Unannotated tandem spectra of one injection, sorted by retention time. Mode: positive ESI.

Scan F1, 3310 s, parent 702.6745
very strong (>50%) | 684.8224 684.1428
strong (15-50%) | 428.7600 659.8179 656.1393 639.2526 419.1666 266.9621 499.9478 227.1360

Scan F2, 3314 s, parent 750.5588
very strong (>50%) | 732.3022 704.0072 732.8551
strong (15-50%) | 687.1688 709.4998 524.1776 584.2599 564.7456 291.2516 592.4112

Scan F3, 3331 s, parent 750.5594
very strong (>50%) | 584.2327 704.0010
strong (15-50%) | 728.6393 432.8377 733.0806 704.6705 614.5400 726.2177 490.1686 706.6289

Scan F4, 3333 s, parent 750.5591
very strong (>50%) | 704.0113
strong (15-50%) | 584.0093 705.0182 663.4157 646.5396
medium (4-15%) | 360.0319 404.4496 640.7851 596.9539 545.9664

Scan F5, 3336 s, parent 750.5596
very strong (>50%) | 703.9023
strong (15-50%) | 389.9708 732.4506 707.8470 508.9843 584.0351 684.7384 718.6202 731.8342 669.2937

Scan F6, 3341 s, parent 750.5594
very strong (>50%) | 703.9969 584.0144 732.3042
strong (15-50%) | 732.9467 665.2845
medium (4-15%) | 711.7913 690.2930 452.9668 683.8860 681.7971

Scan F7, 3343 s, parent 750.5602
very strong (>50%) | 704.0320
strong (15-50%) | 584.2042 732.8475 613.9873
medium (4-15%) | 633.3824 598.9660 705.5505 713.6910 669.1107 661.5339

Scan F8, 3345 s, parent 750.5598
very strong (>50%) | 732.1940 703.9229 732.8317 584.0483
strong (15-50%) | 430.9338 592.7495 493.9976 714.0383 705.3790 585.1143

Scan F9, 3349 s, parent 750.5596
very strong (>50%) | 732.4000 584.2374
strong (15-50%) | 703.8681 716.3298 649.0780 709.6754 568.9595 720.7765 497.1136 524.2417

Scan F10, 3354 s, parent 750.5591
very strong (>50%) | 584.0704
strong (15-50%) | 703.9729 609.1483 523.6667 732.3087 529.5806
medium (4-15%) | 722.5424 524.2090 569.5327 706.3048

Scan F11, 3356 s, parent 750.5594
very strong (>50%) | 732.4955 703.8686 584.0330
strong (15-50%) | 531.7335 735.5182 524.0604 607.2575 715.4896 689.8727 431.0342

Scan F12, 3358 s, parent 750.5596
very strong (>50%) | 732.1993 584.0657
strong (15-50%) | 685.0868 704.3239 390.2394 562.0575 607.3895 651.2082
medium (4-15%) | 615.4507 584.9683

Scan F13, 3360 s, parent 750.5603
very strong (>50%) | 703.8374 732.5092 584.2557
strong (15-50%) | 663.3702 644.4609 461.2924 590.2731 718.2831 733.0690 500.1978

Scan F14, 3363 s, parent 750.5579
very strong (>50%) | 584.1210 703.9677 732.5418 705.3547 390.0027
strong (15-50%) | 576.9236 524.2212 545.1865 733.3178 715.2517

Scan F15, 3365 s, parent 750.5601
very strong (>50%) | 703.7572 584.1547
strong (15-50%) | 729.8715 337.2562 697.2133 732.6190
medium (4-15%) | 705.2900 711.7156 733.1297 647.3713

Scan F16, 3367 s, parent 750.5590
very strong (>50%) | 703.8114
strong (15-50%) | 583.9792 742.2522 715.4054
medium (4-15%) | 563.8549 524.4321 633.9470 562.1977 661.4667 695.2183

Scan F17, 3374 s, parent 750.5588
very strong (>50%) | 704.0797 584.0586
strong (15-50%) | 568.0729 732.4186 730.2272 687.1303 716.3290 390.3128 722.0411 654.1979

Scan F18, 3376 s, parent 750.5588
very strong (>50%) | 703.9301 732.6503
strong (15-50%) | 584.2171 705.0954 703.1053 707.9487 733.1531 561.9981 628.9125 651.1664

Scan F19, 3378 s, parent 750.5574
very strong (>50%) | 704.0676 584.2391 663.1500
strong (15-50%) | 732.2643 705.1163 339.2795 562.2773 728.5872 390.2482 718.6935

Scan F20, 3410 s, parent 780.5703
very strong (>50%) | 762.9600
strong (15-50%) | 651.6735 731.6235 718.4339 682.3223 550.8248 447.5056 662.8373 500.3357 620.0483

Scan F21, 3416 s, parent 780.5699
very strong (>50%) | 762.7922 761.7258
strong (15-50%) | 722.4795 507.1647 668.0303 659.9433 450.1116 508.7271 669.0363 556.3750

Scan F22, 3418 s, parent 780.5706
very strong (>50%) | 762.9254 763.7842
strong (15-50%) | 682.0896 603.0357 380.2925 592.2833
medium (4-15%) | 581.4510 527.2729 617.2215 411.7916

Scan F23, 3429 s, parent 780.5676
very strong (>50%) | 762.7966 733.7695
strong (15-50%) | 736.4625 743.0723 761.9282 647.4097 738.9540 681.2036 626.8722 523.9828

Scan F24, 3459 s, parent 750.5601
very strong (>50%) | 703.9893 583.8104
strong (15-50%) | 733.5025 562.3345 732.4693
medium (4-15%) | 390.4127 577.3647 607.2764 721.1160 609.2907

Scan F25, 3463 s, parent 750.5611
very strong (>50%) | 703.9692 732.8791 494.4287 584.0582
strong (15-50%) | 633.2676 390.1493 524.0054 663.4387 562.2686 705.2228

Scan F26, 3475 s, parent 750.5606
very strong (>50%) | 703.9817 732.3984 584.0350
strong (15-50%) | 494.3609 663.0229 731.7894 579.3341 687.0990 568.0410 732.9351

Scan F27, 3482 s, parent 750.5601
very strong (>50%) | 704.0195 732.3536
strong (15-50%) | 494.5321 715.1586 663.4244 540.4055 562.2498 686.9091 731.7879 546.3287

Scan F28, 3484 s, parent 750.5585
very strong (>50%) | 732.4169
strong (15-50%) | 733.2247 494.2559 704.1547 703.5960 690.0424 705.1837 584.0146 663.1264
medium (4-15%) | 676.6481

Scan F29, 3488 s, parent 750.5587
very strong (>50%) | 732.7344 494.2394 703.9309 732.1172
strong (15-50%) | 584.1860 509.4569 602.6776 522.5298 571.9072 562.1502

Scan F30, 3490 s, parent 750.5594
very strong (>50%) | 704.0169 732.3152 705.1486
strong (15-50%) | 568.0093 540.5070 584.2775 740.6719 435.5353 716.3804 494.2917

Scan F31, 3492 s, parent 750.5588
very strong (>50%) | 732.2186 584.1808 703.9510
strong (15-50%) | 522.5399 733.1509 705.3915 524.0792 738.2811 546.3068 663.1984

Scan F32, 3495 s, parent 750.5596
very strong (>50%) | 704.0938 732.7761
strong (15-50%) | 584.0344 705.0390 676.8366 494.1865 732.2536 714.1139
medium (4-15%) | 524.2916 464.1320

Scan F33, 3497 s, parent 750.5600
very strong (>50%) | 703.8833
strong (15-50%) | 661.0557 732.6128 681.5776 568.4018 585.2846 607.3917 643.6113 665.4658 707.9561

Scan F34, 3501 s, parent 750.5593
very strong (>50%) | 732.3014 584.0038 704.1553 703.5542
strong (15-50%) | 562.0504 720.4886 568.1476 573.4131 651.1389 705.8206

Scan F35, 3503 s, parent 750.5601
very strong (>50%) | 703.9075 584.0684
strong (15-50%) | 390.2253 714.8316 562.1649 548.8573 732.4141 733.4141 705.0126 715.3790

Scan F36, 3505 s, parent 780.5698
very strong (>50%) | 762.8159
strong (15-50%) | 762.1236 523.2896 681.3642 579.7797 273.2125 495.4640 769.8682 733.7233 743.9438

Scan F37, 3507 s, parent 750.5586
very strong (>50%) | 732.0658 583.9953 703.9359
strong (15-50%) | 687.2944 732.9160 705.3120 651.0206 704.6470 733.4933 649.1210

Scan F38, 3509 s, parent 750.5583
very strong (>50%) | 584.2098 732.9659 732.3776
strong (15-50%) | 703.9005 632.3702 705.1664 577.4019 524.3284 616.8328 570.2496

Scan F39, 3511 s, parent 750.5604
very strong (>50%) | 704.0379 732.5649
strong (15-50%) | 607.1703 641.5888 703.4257 236.0672 733.1140 584.1403 709.0347 240.9126

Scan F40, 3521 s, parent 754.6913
very strong (>50%) | 495.2263 509.2511
strong (15-50%) | 736.5239 562.5952 481.2982 647.9384 523.2839
medium (4-15%) | 708.9593 639.6158 501.2864

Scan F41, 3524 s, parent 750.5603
very strong (>50%) | 703.8043 584.2060
strong (15-50%) | 732.5162 709.2509 433.7257 651.2051 615.2811 706.2092 561.9150
medium (4-15%) | 687.3029

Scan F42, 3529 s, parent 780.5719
very strong (>50%) | 509.3900 763.3027 481.2121
strong (15-50%) | 524.1642 681.9117 535.0306 762.1624 495.3980 699.1450 733.6956

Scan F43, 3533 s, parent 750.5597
very strong (>50%) | 703.9171 732.2186 584.0624
strong (15-50%) | 662.9594 711.9802 493.1937 628.6219 712.7766 715.5724 704.6999

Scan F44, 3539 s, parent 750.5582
very strong (>50%) | 703.9878 732.5571
strong (15-50%) | 584.1334 663.3455 731.9543
medium (4-15%) | 687.3365 714.8099 553.2023 568.2153 499.4461

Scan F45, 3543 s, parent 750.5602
very strong (>50%) | 704.0402
strong (15-50%) | 704.7386 732.9339 647.5468 732.0288 664.5035 414.4624
medium (4-15%) | 733.6134 607.2142 632.6956

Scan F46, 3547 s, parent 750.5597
very strong (>50%) | 584.1465
strong (15-50%) | 703.8198 729.6660 732.4493 663.2293 434.1898
medium (4-15%) | 585.2459 562.0258 665.1898 568.2958

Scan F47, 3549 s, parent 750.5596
very strong (>50%) | 584.1339
strong (15-50%) | 653.4282 524.2938 732.0831 633.2578 669.2032 703.8405 341.2877 705.1700 733.0267

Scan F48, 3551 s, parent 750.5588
very strong (>50%) | 703.6883 584.1577 704.3273
strong (15-50%) | 732.5883 705.1155 562.1013 731.8878 615.1605 392.4468 651.4022

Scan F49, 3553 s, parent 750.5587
very strong (>50%) | 704.0685 584.1728 732.4532 721.2184
strong (15-50%) | 390.2398 641.0311 690.6600 663.2285 691.5801 702.0054

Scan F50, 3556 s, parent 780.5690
very strong (>50%) | 509.3055 763.1665 521.3346
strong (15-50%) | 733.8962 607.6646 721.1564 507.4672 717.1204 682.1334 680.9035

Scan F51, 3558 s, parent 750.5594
very strong (>50%) | 704.0193 584.1593
strong (15-50%) | 707.7922 662.9554
medium (4-15%) | 693.1204 545.9546 606.5434 733.1679 692.3654 561.0579

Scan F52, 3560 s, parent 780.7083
very strong (>50%) | 509.4219 763.1589 521.2724 535.2507 650.7264
strong (15-50%) | 743.4774 694.8729 492.9947 549.3677 562.2225

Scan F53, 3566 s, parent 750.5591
very strong (>50%) | 704.0087
strong (15-50%) | 732.3964 584.0452 632.9974 663.1765 733.2911
medium (4-15%) | 601.7460 621.5847 714.2800 537.0384

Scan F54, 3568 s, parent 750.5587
very strong (>50%) | 704.1834 715.0512 584.0402 703.6405 732.8043 731.6808
strong (15-50%) | 682.8438 605.0900 714.0709 614.9269

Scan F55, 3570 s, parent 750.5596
very strong (>50%) | 584.0155 704.0208 732.6232
strong (15-50%) | 650.9917 628.6966 561.9586 633.2115 650.0336 568.2836
medium (4-15%) | 431.7915

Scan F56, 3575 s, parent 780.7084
very strong (>50%) | 509.3359
strong (15-50%) | 745.0079 511.0026 644.0607 577.2817 521.2387 743.9103 681.0029 524.0732 549.2505

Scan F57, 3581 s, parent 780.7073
very strong (>50%) | 509.1797
strong (15-50%) | 534.9327 521.3937 762.4846 535.5425
medium (4-15%) | 657.1100 480.9921 759.7498 549.4449 537.1634

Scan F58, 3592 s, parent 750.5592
very strong (>50%) | 703.7292 584.0400
strong (15-50%) | 705.4009 732.4150 711.9960 633.4487 289.8185
medium (4-15%) | 300.1174 733.4929 565.9501

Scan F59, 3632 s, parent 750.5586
very strong (>50%) | 583.9044
strong (15-50%) | 524.1484 732.8312 663.1414 589.9309 718.0516 439.0873 711.6273 704.0660 620.3744

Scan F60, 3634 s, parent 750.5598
very strong (>50%) | 732.7241 705.4562
strong (15-50%) | 584.1075 615.3472 703.3307 732.0727 385.2406 568.2776 389.9719 524.2849

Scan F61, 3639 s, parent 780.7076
very strong (>50%) | 535.3597 521.5337 509.2960 681.9343 507.3310 763.1213
strong (15-50%) | 733.6503 495.2547 698.9036 523.4268

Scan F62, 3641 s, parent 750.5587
very strong (>50%) | 704.0939
strong (15-50%) | 584.0242 663.0898 547.0040 611.3624 732.7939 733.4576 686.3918 708.7839 628.9648

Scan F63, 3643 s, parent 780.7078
very strong (>50%) | 509.0872 535.2157 763.2394
strong (15-50%) | 521.4089 762.2638 682.0971 523.3926 717.1111 647.2460 720.0278

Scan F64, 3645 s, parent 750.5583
very strong (>50%) | 732.5539
strong (15-50%) | 714.9397 704.0715 620.2238 711.4825 575.3619 524.4485 584.3748 490.5863 546.9601

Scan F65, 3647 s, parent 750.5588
very strong (>50%) | 703.8531
strong (15-50%) | 663.2397 584.1063 638.3474 729.8959 669.3971 433.0768 396.4876 588.0408 690.3724

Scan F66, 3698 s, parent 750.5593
very strong (>50%) | 703.8878 732.4194
strong (15-50%) | 705.0226 584.2357 446.3157 355.2405 594.1323
medium (4-15%) | 524.5339 390.3586 387.1950

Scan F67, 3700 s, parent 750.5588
very strong (>50%) | 732.5615
strong (15-50%) | 704.0556 703.4584 584.1619 561.6838 731.7797 691.6703 705.4637
medium (4-15%) | 670.2050 704.8621

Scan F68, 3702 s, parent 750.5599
very strong (>50%) | 584.0917 703.8735 562.0162
strong (15-50%) | 632.4830 715.4791 616.0755 732.3652 615.3592 629.7371 295.8628

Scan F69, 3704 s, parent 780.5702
very strong (>50%) | 762.6157
strong (15-50%) | 763.2369 620.0093 761.8400 712.6539 523.2836 537.0872 539.2815 675.5338 392.4213

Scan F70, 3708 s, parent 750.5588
very strong (>50%) | 703.9536 732.1429
strong (15-50%) | 718.5084 607.4254 584.0460 708.2389 562.1479
medium (4-15%) | 672.3519 682.6048 714.6145

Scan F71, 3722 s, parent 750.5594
very strong (>50%) | 704.0903
strong (15-50%) | 584.0247 666.0121 708.0178 663.5110 732.5851 693.1172 721.9099 513.6657 690.7264

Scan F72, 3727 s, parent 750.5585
very strong (>50%) | 703.9434
strong (15-50%) | 583.6911 431.8621 311.2098 629.1640 731.4127 299.0279 733.2151 644.6932
medium (4-15%) | 704.9654

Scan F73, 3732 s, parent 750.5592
very strong (>50%) | 703.8853 584.0565 732.5352
strong (15-50%) | 714.1550 524.4781 670.5266 293.0839 345.9967 716.4985 272.0880

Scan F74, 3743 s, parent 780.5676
very strong (>50%) | 392.3609 762.6860 763.2168
strong (15-50%) | 734.0654 620.1212 523.3604 681.0721 778.9496 673.5406
medium (4-15%) | 535.2972

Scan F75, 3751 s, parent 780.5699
very strong (>50%) | 762.9037
strong (15-50%) | 682.2283 681.1013 761.9536 745.0084 392.2014 620.0410 637.3267 746.2524 280.9146

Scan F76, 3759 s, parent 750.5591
very strong (>50%) | 704.0583
strong (15-50%) | 583.8908 687.1935 615.0416
medium (4-15%) | 633.0559 715.6727 732.5690 644.0358 636.0391 390.2934

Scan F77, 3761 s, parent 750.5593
very strong (>50%) | 584.2021
strong (15-50%) | 562.2678 733.4000 633.4186 689.7054 686.6243 731.9058 631.0399 597.3332 524.1133

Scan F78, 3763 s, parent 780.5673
very strong (>50%) | 392.3628
strong (15-50%) | 681.0403 763.3394 762.4103 745.1835 733.7931 638.0460 716.8372 647.1170 654.7106

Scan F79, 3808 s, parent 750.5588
very strong (>50%) | 732.5455 704.0262
strong (15-50%) | 584.1824 705.1791 390.2071 523.9540 708.7557 673.6074 682.3688 621.0402

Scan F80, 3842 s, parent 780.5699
very strong (>50%) | 762.9233 392.3881
strong (15-50%) | 762.2698 733.8239 540.4619 639.0290 562.0372 744.2845 716.8799 723.5788

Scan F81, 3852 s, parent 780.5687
very strong (>50%) | 523.4729 762.5579 763.2272
strong (15-50%) | 761.5284 539.2388 668.7346 734.1585 524.3784 742.2804 719.2510

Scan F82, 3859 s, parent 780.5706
very strong (>50%) | 762.6982 523.3395 524.4438
strong (15-50%) | 761.6717 644.1642 662.9780 392.1570 640.8308 679.5027 680.8058

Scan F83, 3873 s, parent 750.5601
very strong (>50%) | 703.9036
strong (15-50%) | 584.1429 732.1340 651.2365 268.7073
medium (4-15%) | 736.5315 733.1940 606.5257 685.6100 401.1929

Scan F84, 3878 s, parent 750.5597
very strong (>50%) | 584.2388
strong (15-50%) | 703.9485 732.8604 690.5427 577.3304 578.3740
medium (4-15%) | 522.9716 554.3630 524.0491 430.1962

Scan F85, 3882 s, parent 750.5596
very strong (>50%) | 732.3904 584.2324 704.0162
strong (15-50%) | 524.0785 291.3326 562.2418 620.4501 551.2073 705.3998 682.6328

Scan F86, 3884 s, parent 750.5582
very strong (>50%) | 584.2593 704.0963
strong (15-50%) | 687.8904 733.1743 633.1972 693.2812 662.1699 609.5022 690.4590 597.4424

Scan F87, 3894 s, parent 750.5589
very strong (>50%) | 703.8270 584.1682 732.6424
strong (15-50%) | 433.1128 650.6363 686.8901 731.9474 559.3214 713.3664 729.3555

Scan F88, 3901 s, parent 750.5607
very strong (>50%) | 704.1774 705.2863 584.1754
strong (15-50%) | 706.1671 497.0019 660.5798 641.3317 663.1610 687.6673 603.3750

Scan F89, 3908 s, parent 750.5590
very strong (>50%) | 703.8071 732.4665 562.1732
strong (15-50%) | 584.1183 663.2078 731.2408 568.1187 632.7117 319.1964 542.0405

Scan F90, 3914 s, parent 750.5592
very strong (>50%) | 584.0895 704.2181
strong (15-50%) | 390.1753 579.2407 732.4496 691.5091 703.6788 561.6973 514.8314 687.4277

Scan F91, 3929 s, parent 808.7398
very strong (>50%) | 509.2908 563.3663 537.2426 549.2776
strong (15-50%) | 535.3279 521.2719 749.2542 562.1008
medium (4-15%) | 790.3024 577.4565

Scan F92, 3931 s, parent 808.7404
very strong (>50%) | 549.2521 509.3846 537.2366 521.1800 791.1455 563.2368
strong (15-50%) | 535.3012 577.1926 790.4055
medium (4-15%) | 523.5792

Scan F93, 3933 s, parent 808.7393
very strong (>50%) | 537.2780 509.2824 563.3205 535.2444
strong (15-50%) | 549.3881 577.3127 521.3502 762.0352 791.1407
medium (4-15%) | 790.0410

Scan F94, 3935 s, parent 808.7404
very strong (>50%) | 537.4164 509.2192 549.1514 563.2226
strong (15-50%) | 535.3326 521.3765 577.4222 791.0372 525.1481 549.7236

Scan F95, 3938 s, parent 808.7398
very strong (>50%) | 537.3777 549.3087 509.2802
strong (15-50%) | 521.0669 576.9839 790.5033 535.1105 761.9199 563.4455 562.9363

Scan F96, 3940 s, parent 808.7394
very strong (>50%) | 537.3246 509.4014 549.4610 563.1936 535.0844
strong (15-50%) | 791.1353 535.5993 687.9719 523.7606 790.3970

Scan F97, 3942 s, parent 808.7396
very strong (>50%) | 537.2523 549.0946 535.3114
strong (15-50%) | 563.2385 509.3227 577.2566 521.3455 761.6450
medium (4-15%) | 546.2235 524.0676

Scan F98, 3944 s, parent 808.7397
very strong (>50%) | 537.3619 549.2513
strong (15-50%) | 509.5718 509.0363 563.3845 535.2915 577.2917 521.5476 521.0433 791.0213

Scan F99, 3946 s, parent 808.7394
very strong (>50%) | 537.2003 549.3129 535.2455
strong (15-50%) | 509.3618 563.2623 577.1852 521.3098 790.7885 546.0884
medium (4-15%) | 761.9988

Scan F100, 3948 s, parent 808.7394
very strong (>50%) | 537.3809 549.3367 535.2224 509.4436
strong (15-50%) | 521.4014 546.2311 577.3492 790.7401 563.3597 536.8379

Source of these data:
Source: Homo sapiens
Preparation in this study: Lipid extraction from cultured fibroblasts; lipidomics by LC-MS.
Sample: genotype: PEX3 knockdown; material: fibroblast cells; treatment: mock infection
Data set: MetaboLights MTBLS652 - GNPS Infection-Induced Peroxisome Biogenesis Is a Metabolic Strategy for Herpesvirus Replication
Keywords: GNPS Metabolomics MetaboLights
Repository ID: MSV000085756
